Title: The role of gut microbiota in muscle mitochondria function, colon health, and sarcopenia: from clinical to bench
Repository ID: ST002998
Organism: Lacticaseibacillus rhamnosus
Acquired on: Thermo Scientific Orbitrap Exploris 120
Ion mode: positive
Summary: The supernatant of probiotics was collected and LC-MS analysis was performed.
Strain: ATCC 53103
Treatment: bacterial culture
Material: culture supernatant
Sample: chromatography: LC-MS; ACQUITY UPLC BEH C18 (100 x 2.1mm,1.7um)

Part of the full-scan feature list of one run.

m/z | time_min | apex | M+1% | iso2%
233.1 | 2.44 | 8.0e6 | - | -
91.8 | 2.44 | 3.5e6 | - | -
727.4 | 2.44 | 1.8e6 | - | -
318.2 | 2.44 | 7.9e5 | - | -
210.1 | 2.44 | 7.6e5 | - | -
393.2 | 2.45 | 7.9e6 | 20 | -
230.1 | 2.45 | 2.6e6 | - | -
566.0 | 2.46 | 1.7e6 | - | -
566.3 | 2.47 | 1.3e6 | - | -
303.2 | 2.47 | 1.1e6 | - | -
415.2 | 2.47 | 7.2e5 | - | -
894.0 | 2.49 | 4.5e6 | - | -
293.2 | 2.49 | 2.9e6 | - | -
792.9 | 2.49 | 2.1e6 | - | -
287.2 | 2.49 | 1.9e6 | - | -
94.3 | 2.49 | 1.9e6 | - | -
338.2 | 2.49 | 1.7e6 | - | -
216.1 | 2.49 | 1.6e6 | - | -
99.1 | 2.49 | 1.6e6 | - | -
96.7 | 2.49 | 1.5e6 | - | -
199.1 | 2.49 | 1.2e6 | - | -
238.1 | 2.49 | 9.7e5 | - | -
176.1 | 2.49 | 7.9e5 | - | -
578.7 | 2.49 | 7.0e5 | - | -
296.1 | 2.49 | 6.2e5 | - | -
171.1 | 2.49 | 5.5e5 | - | -
218.1 | 2.50 | 4.9e6 | - | -
127.1 | 2.50 | 4.8e6 | - | -
116.1 | 2.50 | 8.6e5 | - | -
828.5 | 2.51 | 3.0e6 | 49 | -
558.3 | 2.51 | 2.6e6 | - | -
328.2 | 2.51 | 2.4e6 | - | -
391.2 | 2.51 | 1.6e6 | - | -
837.0 | 2.51 | 1.5e6 | 35 | -
269.2 | 2.51 | 1.5e6 | - | -
837.5 | 2.51 | 1.3e6 | - | -
246.2 | 2.51 | 1.2e6 | - | -
91.9 | 2.51 | 1.1e6 | - | -
564.0 | 2.51 | 7.9e5 | - | -
340.2 | 2.51 | 7.8e5 | - | -
439.3 | 2.52 | 3.1e6 | - | -
807.5 | 2.52 | 1.5e6 | - | -
829.0 | 2.52 | 1.3e6 | - | -
324.2 | 2.52 | 9.3e5 | - | -
234.1 | 2.53 | 6.9e5 | - | -
302.1 | 2.54 | 2.1e6 | - | -
581.0 | 2.54 | 1.4e6 | - | -
194.2 | 2.54 | 1.0e6 | - | -
268.1 | 2.54 | 7.7e5 | - | -
786.2 | 2.54 | 6.8e5 | 58 | -
873.0 | 2.54 | 6.1e5 | - | -
579.0 | 2.54 | 5.6e5 | - | -
274.1 | 2.54 | 5.1e5 | - | -
244.1 | 2.55 | 2.5e6 | - | -
182.1 | 2.55 | 2.0e6 | - | -
204.1 | 2.55 | 1.4e6 | - | -
193.1 | 2.55 | 1.2e6 | - | -
385.2 | 2.55 | 1.1e6 | - | -
233.1 | 2.55 | 8.3e5 | - | -
186.1 | 2.55 | 6.2e5 | - | -
407.2 | 2.55 | 5.2e5 | - | -
260.1 | 2.55 | 5.2e5 | - | -
227.1 | 2.56 | 5.4e6 | - | -
881.0 | 2.56 | 1.4e6 | 47 | -
790.4 | 2.56 | 1.3e6 | 55 | -
174.1 | 2.56 | 1.2e6 | - | -
881.5 | 2.56 | 1.2e6 | - | -
99.2 | 2.56 | 1.1e6 | - | -
873.5 | 2.56 | 9.6e5 | - | -
881.8 | 2.56 | 8.8e5 | - | -
179.1 | 2.56 | 8.3e5 | - | -
185.1 | 2.56 | 8.1e5 | - | -
236.1 | 2.56 | 7.6e5 | - | -
982.1 | 2.56 | 7.2e5 | - | -
399.2 | 2.56 | 6.5e5 | - | -
101.7 | 2.56 | 5.9e5 | - | -
381.2 | 2.56 | 5.8e5 | - | -
720.4 | 2.56 | 5.5e5 | - | -
808.4 | 2.56 | 5.2e5 | - | -
187.1 | 2.58 | 3.6e6 | - | -
689.8 | 2.58 | 2.4e6 | - | -
718.4 | 2.58 | 1.3e6 | 41 | -
288.2 | 2.58 | 1.1e6 | - | -
764.9 | 2.58 | 7.6e5 | - | -
310.2 | 2.58 | 7.6e5 | - | -
704.8 | 2.58 | 6.2e5 | - | -
71.7 | 2.58 | 6.2e5 | - | -
421.2 | 2.58 | 5.4e5 | - | -
660.1 | 2.60 | 7.2e6 | - | -
645.7 | 2.60 | 7.1e6 | - | -
609.4 | 2.60 | 6.6e6 | - | -
674.4 | 2.60 | 5.6e6 | 22 | -
958.6 | 2.60 | 5.3e6 | 45 | -
674.7 | 2.60 | 5.3e6 | - | -
959.1 | 2.60 | 4.7e6 | 28 | -
660.4 | 2.60 | 4.5e6 | - | -
675.1 | 2.60 | 3.2e6 | - | -
980.6 | 2.60 | 2.6e6 | 61 | -
981.1 | 2.60 | 2.3e6 | - | -
1002.6 | 2.60 | 1.7e6 | 57 | -
274.2 | 2.60 | 1.5e6 | - | -
540.3 | 2.60 | 1.1e6 | - | -
742.4 | 2.60 | 1.0e6 | 47 | -
733.4 | 2.60 | 8.5e5 | - | -
165.1 | 2.60 | 7.9e5 | - | -
298.1 | 2.60 | 7.1e5 | - | -
1024.6 | 2.60 | 7.0e5 | - | -
786.5 | 2.60 | 6.0e5 | - | -
764.4 | 2.60 | 5.7e5 | - | -
378.2 | 2.60 | 5.4e5 | - | -
403.3 | 2.60 | 5.4e5 | - | -
149.1 | 2.61 | 5.5e6 | - | -
259.2 | 2.61 | 4.9e6 | - | -
74.1 | 2.61 | 4.8e6 | - | -
379.2 | 2.61 | 3.7e6 | 17 | -
328.2 | 2.61 | 3.4e6 | 18 | -
131.1 | 2.61 | 3.1e6 | - | -
153.1 | 2.61 | 3.0e6 | - | -
103.1 | 2.61 | 2.2e6 | - | -
254.1 | 2.61 | 2.1e6 | - | -
139.1 | 2.61 | 2.1e6 | - | -
190.1 | 2.61 | 1.5e6 | - | -
359.2 | 2.61 | 1.1e6 | - | -
107.0 | 2.61 | 7.9e5 | - | -
401.2 | 2.61 | 7.8e5 | - | -
304.2 | 2.61 | 7.5e5 | - | -
311.2 | 2.61 | 6.3e5 | - | -
207.1 | 2.61 | 6.1e5 | - | -
326.2 | 2.61 | 6.0e5 | - | -
355.2 | 2.61 | 5.5e5 | - | -
262.1 | 2.62 | 2.1e6 | - | -
270.1 | 2.62 | 1.6e6 | 21 | -
251.1 | 2.62 | 1.4e6 | - | -
300.0 | 2.62 | 6.5e5 | - | -
267.0 | 2.62 | 6.4e5 | - | -
689.1 | 2.63 | 3.3e6 | 34 | -
703.8 | 2.63 | 2.0e6 | - | -
1003.1 | 2.63 | 1.5e6 | - | -
1025.1 | 2.63 | 1.0e6 | - | -
277.1 | 2.63 | 8.1e5 | - | -
172.1 | 2.63 | 7.8e5 | - | -
1046.6 | 2.63 | 7.2e5 | - | -
464.3 | 2.63 | 5.7e5 | - | -
95.1 | 2.64 | 2.9e6 | - | -
689.4 | 2.64 | 2.7e6 | - | -
242.1 | 2.64 | 1.7e6 | - | -
324.2 | 2.64 | 9.6e5 | - | -
719.1 | 2.64 | 8.1e5 | - | -
735.4 | 2.64 | 6.8e5 | - | -
466.2 | 2.64 | 6.5e5 | - | -
279.1 | 2.64 | 6.4e5 | - | -
733.8 | 2.64 | 5.8e5 | - | -
306.1 | 2.65 | 6.7e6 | 11 | -
232.2 | 2.65 | 5.8e6 | - | -
589.2 | 2.65 | 4.7e6 | 26 | -
314.2 | 2.65 | 3.6e6 | - | -
567.2 | 2.65 | 3.1e6 | - | -
146.1 | 2.65 | 2.0e6 | - | -
297.2 | 2.65 | 1.8e6 | - | -
700.4 | 2.65 | 1.6e6 | 34 | -
159.1 | 2.65 | 1.5e6 | - | -
335.1 | 2.65 | 1.5e6 | - | -
413.2 | 2.65 | 9.6e5 | - | -
488.2 | 2.65 | 9.2e5 | - | -
170.1 | 2.65 | 8.2e5 | - | -
409.2 | 2.65 | 7.2e5 | - | -
457.2 | 2.65 | 7.0e5 | - | -
319.1 | 2.66 | 4.1e6 | 14 | -
534.2 | 2.66 | 8.9e5 | - | -
239.1 | 2.66 | 5.3e5 | - | -
496.3 | 2.67 | 6.0e6 | 29 | -
175.1 | 2.67 | 4.2e6 | - | -
135.1 | 2.67 | 4.0e6 | - | -
363.2 | 2.67 | 3.7e6 | - | -
518.3 | 2.67 | 2.8e6 | 25 | -
243.1 | 2.67 | 2.6e6 | - | -
322.1 | 2.67 | 2.2e6 | - | -
89.1 | 2.67 | 1.5e6 | - | -
215.1 | 2.67 | 1.4e6 | - | -
226.1 | 2.67 | 1.3e6 | - | -
203.1 | 2.67 | 1.2e6 | - | -
627.4 | 2.67 | 7.5e5 | - | -
241.1 | 2.67 | 6.4e5 | - | -
661.3 | 2.67 | 6.1e5 | - | -
639.4 | 2.67 | 6.1e5 | - | -
442.3 | 2.67 | 5.6e5 | - | -
265.1 | 2.68 | 1.9e6 | 16 | -
208.1 | 2.68 | 1.1e6 | - | -
268.1 | 2.68 | 1.0e6 | - | -
308.1 | 2.68 | 9.1e5 | - | -
223.1 | 2.68 | 8.9e5 | - | -
358.2 | 2.70 | 5.3e6 | - | -
275.1 | 2.70 | 1.3e6 | - | -
765.5 | 2.70 | 7.9e5 | - | -
334.2 | 2.70 | 7.0e5 | - | -
341.2 | 2.70 | 6.6e5 | 35 | -
562.3 | 2.70 | 5.6e5 | - | -
291.1 | 2.70 | 5.3e5 | - | -
252.1 | 2.71 | 6.3e6 | - | -
219.1 | 2.71 | 4.1e6 | - | -
253.1 | 2.71 | 4.0e6 | - | -
407.2 | 2.71 | 1.5e6 | - | -
423.2 | 2.71 | 1.0e6 | 19 | -
738.4 | 2.72 | 2.3e6 | - | -
804.5 | 2.72 | 2.2e6 | 43 | -
694.4 | 2.72 | 1.8e6 | - | -
849.0 | 2.72 | 1.5e6 | 23 | -
871.0 | 2.72 | 1.3e6 | 23 | -
738.9 | 2.72 | 1.1e6 | - | -
716.9 | 2.72 | 1.1e6 | - | -
672.4 | 2.72 | 1.1e6 | 32 | -
451.2 | 2.72 | 9.7e5 | - | -
345.2 | 2.72 | 8.3e5 | - | -
467.2 | 2.72 | 7.1e5 | - | -
300.2 | 2.72 | 6.7e5 | - | -
330.2 | 2.72 | 6.7e5 | - | -
823.5 | 2.72 | 5.6e5 | - | -
679.1 | 2.72 | 5.6e5 | - | -
867.5 | 2.72 | 5.4e5 | 38 | -
845.5 | 2.72 | 5.3e5 | - | -
801.5 | 2.72 | 5.1e5 | 55 | -
958.6 | 2.72 | 5.0e5 | - | -
936.6 | 2.72 | 4.8e5 | - | -
490.3 | 2.73 | 6.3e6 | 23 | 5
371.2 | 2.73 | 1.7e6 | 18 | -
708.4 | 2.73 | 1.0e6 | 32 | -
708.8 | 2.73 | 8.9e5 | - | -
723.8 | 2.73 | 8.5e5 | - | -
694.1 | 2.73 | 8.0e5 | - | -
693.7 | 2.73 | 7.3e5 | - | -
679.4 | 2.73 | 6.7e5 | - | -
802.0 | 2.73 | 4.9e5 | - | -
352.2 | 2.74 | 4.9e6 | 20 | -
330.1 | 2.74 | 4.1e6 | 11 | -
534.3 | 2.74 | 4.0e6 | 22 | -
140.1 | 2.74 | 2.9e6 | - | -
723.4 | 2.74 | 9.5e5 | - | -
578.3 | 2.75 | 2.8e6 | 25 | -
156.0 | 2.75 | 1.2e6 | - | -
659.7 | 2.75 | 8.2e5 | - | -
622.4 | 2.76 | 1.5e6 | 37 | -
504.3 | 2.76 | 1.4e6 | - | -
273.1 | 2.76 | 9.4e5 | - | -
344.2 | 2.76 | 6.9e5 | - | -
723.1 | 2.76 | 6.7e5 | - | -
262.1 | 2.76 | 5.6e5 | - | -
599.3 | 2.76 | 5.2e5 | - | -
387.3 | 2.77 | 3.1e6 | 20 | -
220.1 | 2.77 | 3.0e6 | - | -
209.1 | 2.77 | 8.7e5 | - | -
340.2 | 2.77 | 8.1e5 | - | -
666.4 | 2.77 | 7.7e5 | 41 | -
263.1 | 2.77 | 4.9e5 | - | -
219.1 | 2.78 | 2.9e6 | - | -
252.1 | 2.78 | 2.9e6 | - | -
148.1 | 2.78 | 2.2e6 | - | -
342.1 | 2.78 | 1.9e6 | 19 | -
176.1 | 2.78 | 1.9e6 | - | -
284.1 | 2.78 | 1.6e6 | - | -
292.2 | 2.78 | 1.5e6 | - | -
364.1 | 2.78 | 1.1e6 | - | -
305.1 | 2.78 | 1.0e6 | - | -
397.2 | 2.78 | 9.2e5 | - | -
180.1 | 2.78 | 5.3e5 | - | -
129.1 | 2.78 | 5.2e5 | - | -
528.3 | 2.78 | 5.2e5 | - | -
361.2 | 2.78 | 5.2e5 | - | -
552.3 | 2.80 | 2.2e6 | - | -
274.1 | 2.80 | 1.2e6 | - | -
695.4 | 2.80 | 1.1e6 | - | -
709.8 | 2.80 | 1.1e6 | 29 | -
738.1 | 2.80 | 9.5e5 | - | -
695.1 | 2.80 | 8.0e5 | 38 | -
695.8 | 2.80 | 6.0e5 | - | -
1034.1 | 2.80 | 5.7e5 | - | -
177.1 | 2.81 | 2.8e6 | - | -
739.1 | 2.81 | 2.1e6 | 30 | -
724.4 | 2.81 | 2.0e6 | 29 | -
724.8 | 2.81 | 1.8e6 | - | -
725.1 | 2.81 | 1.2e6 | - | -
710.1 | 2.81 | 1.1e6 | - | -
194.2 | 2.81 | 9.1e5 | - | -
737.8 | 2.81 | 8.5e5 | - | -
568.3 | 2.81 | 6.3e5 | 29 | -
710.4 | 2.81 | 5.5e5 | - | -
753.8 | 2.82 | 3.2e6 | 29 | -
754.1 | 2.82 | 3.2e6 | 13 | -
739.4 | 2.82 | 2.8e6 | 9 | -
754.5 | 2.82 | 2.0e6 | - | -
739.8 | 2.82 | 1.7e6 | - | -
589.3 | 2.82 | 1.5e6 | - | -
752.8 | 2.82 | 1.0e6 | - | -
574.3 | 2.82 | 9.1e5 | 27 | -
752.4 | 2.82 | 8.7e5 | - | -
195.1 | 2.82 | 8.3e5 | - | -
275.1 | 2.82 | 7.1e5 | - | -
753.1 | 2.82 | 6.9e5 | - | -
625.3 | 2.82 | 6.8e5 | - | -
1100.2 | 2.82 | 6.1e5 | - | -
706.4 | 2.82 | 5.6e5 | - | -
472.3 | 2.82 | 5.2e5 | - | -
321.2 | 2.82 | 5.1e5 | - | -
1121.7 | 2.82 | 5.1e5 | 57 | -
1143.7 | 2.82 | 4.9e5 | 43 | -
130.1 | 2.83 | 5.2e6 | - | -
783.5 | 2.83 | 4.2e6 | 12 | -
768.8 | 2.83 | 3.6e6 | 12 | -
783.1 | 2.83 | 3.5e6 | 42 | -
768.5 | 2.83 | 3.0e6 | 42 | -
783.8 | 2.83 | 2.4e6 | - | -
769.1 | 2.83 | 2.2e6 | - | -
70.1 | 2.83 | 1.3e6 | - | -
112.1 | 2.83 | 1.3e6 | - | -
767.5 | 2.83 | 1.1e6 | - | -
690.3 | 2.83 | 1.1e6 | 71 | -
781.8 | 2.83 | 1.1e6 | - | -
203.1 | 2.83 | 1.1e6 | - | -
767.1 | 2.83 | 9.7e5 | 42 | -
618.3 | 2.83 | 8.5e5 | 27 | -
767.8 | 2.83 | 7.9e5 | - | -
711.4 | 2.83 | 7.4e5 | - | -
662.4 | 2.83 | 6.5e5 | 33 | -
125.1 | 2.83 | 5.3e5 | - | -
266.1 | 2.84 | 7.5e6 | 11 | -
279.1 | 2.84 | 5.5e6 | 14 | -
812.8 | 2.84 | 4.2e6 | 10 | -
812.5 | 2.84 | 3.9e6 | 46 | -
798.2 | 2.84 | 3.6e6 | 16 | -
797.8 | 2.84 | 3.2e6 | 38 | -
798.5 | 2.84 | 2.8e6 | - | -
782.1 | 2.84 | 1.2e6 | - | -
796.5 | 2.84 | 1.2e6 | 44 | -
797.1 | 2.84 | 8.2e5 | - | -
288.1 | 2.84 | 5.6e5 | - | -
827.5 | 2.85 | 4.0e6 | 17 | -
827.2 | 2.85 | 2.8e6 | 47 | -
813.2 | 2.85 | 2.6e6 | - | -
827.8 | 2.85 | 2.5e6 | 11 | -
796.8 | 2.85 | 1.2e6 | - | -
826.2 | 2.85 | 1.2e6 | - | -
811.5 | 2.85 | 1.1e6 | - | -
811.1 | 2.85 | 1.0e6 | 57 | -
72.5 | 2.85 | 7.7e5 | - | -
223.1 | 2.85 | 7.1e5 | - | -
841.2 | 2.85 | 6.8e5 | - | -
884.9 | 2.85 | 5.8e5 | - | -
198.2 | 2.85 | 5.6e5 | - | -
74.9 | 2.85 | 5.6e5 | - | -
443.2 | 2.85 | 5.3e5 | 28 | -
391.2 | 2.86 | 4.2e6 | 18 | -
162.1 | 2.86 | 3.6e6 | - | -
150.1 | 2.86 | 3.5e6 | 6 | 4
842.2 | 2.86 | 3.4e6 | 17 | -
856.9 | 2.86 | 3.2e6 | 18 | -
841.8 | 2.86 | 2.9e6 | 48 | -
856.5 | 2.86 | 2.6e6 | 49 | -
842.5 | 2.86 | 2.5e6 | - | -
871.5 | 2.86 | 2.4e6 | 24 | -
857.2 | 2.86 | 2.1e6 | - | -
218.1 | 2.86 | 2.0e6 | - | -
871.9 | 2.86 | 1.7e6 | - | -
285.1 | 2.86 | 1.4e6 | - | -
183.1 | 2.86 | 1.2e6 | - | -
324.1 | 2.86 | 1.1e6 | - | -
855.5 | 2.86 | 1.1e6 | - | -
825.8 | 2.86 | 1.0e6 | - | -
840.8 | 2.86 | 9.8e5 | - | -
840.5 | 2.86 | 8.9e5 | - | -
202.1 | 2.86 | 8.8e5 | - | -
307.0 | 2.86 | 8.6e5 | - | -
870.2 | 2.86 | 8.0e5 | 74 | -
855.8 | 2.86 | 7.9e5 | - | -
811.8 | 2.86 | 7.7e5 | - | -
658.1 | 2.86 | 7.6e5 | - | -
657.9 | 2.86 | 7.2e5 | - | -
805.0 | 2.86 | 6.8e5 | - | -
647.2 | 2.86 | 5.9e5 | - | -
668.9 | 2.86 | 5.5e5 | - | -
526.3 | 2.86 | 5.3e5 | 43 | -
884.5 | 2.86 | 5.2e5 | - | -
855.2 | 2.86 | 5.1e5 | 76 | -
871.2 | 2.87 | 2.2e6 | 49 | -
886.2 | 2.87 | 2.1e6 | - | -
886.5 | 2.87 | 1.6e6 | - | -
885.9 | 2.87 | 1.6e6 | 47 | -
197.1 | 2.87 | 1.5e6 | - | -
428.2 | 2.87 | 1.5e6 | - | -
669.2 | 2.87 | 1.1e6 | - | -
900.9 | 2.87 | 1.0e6 | - | -
900.5 | 2.87 | 8.7e5 | 50 | -
680.2 | 2.87 | 8.4e5 | - | -
173.1 | 2.87 | 7.4e5 | - | -
901.2 | 2.87 | 7.2e5 | - | -
680.4 | 2.87 | 6.9e5 | - | -
208.2 | 2.87 | 5.7e5 | - | -
679.9 | 2.87 | 5.5e5 | - | -
690.9 | 2.87 | 5.1e5 | - | -
138.1 | 2.88 | 7.2e6 | - | -
139.1 | 2.88 | 6.3e6 | - | -
289.1 | 2.88 | 5.8e6 | - | -
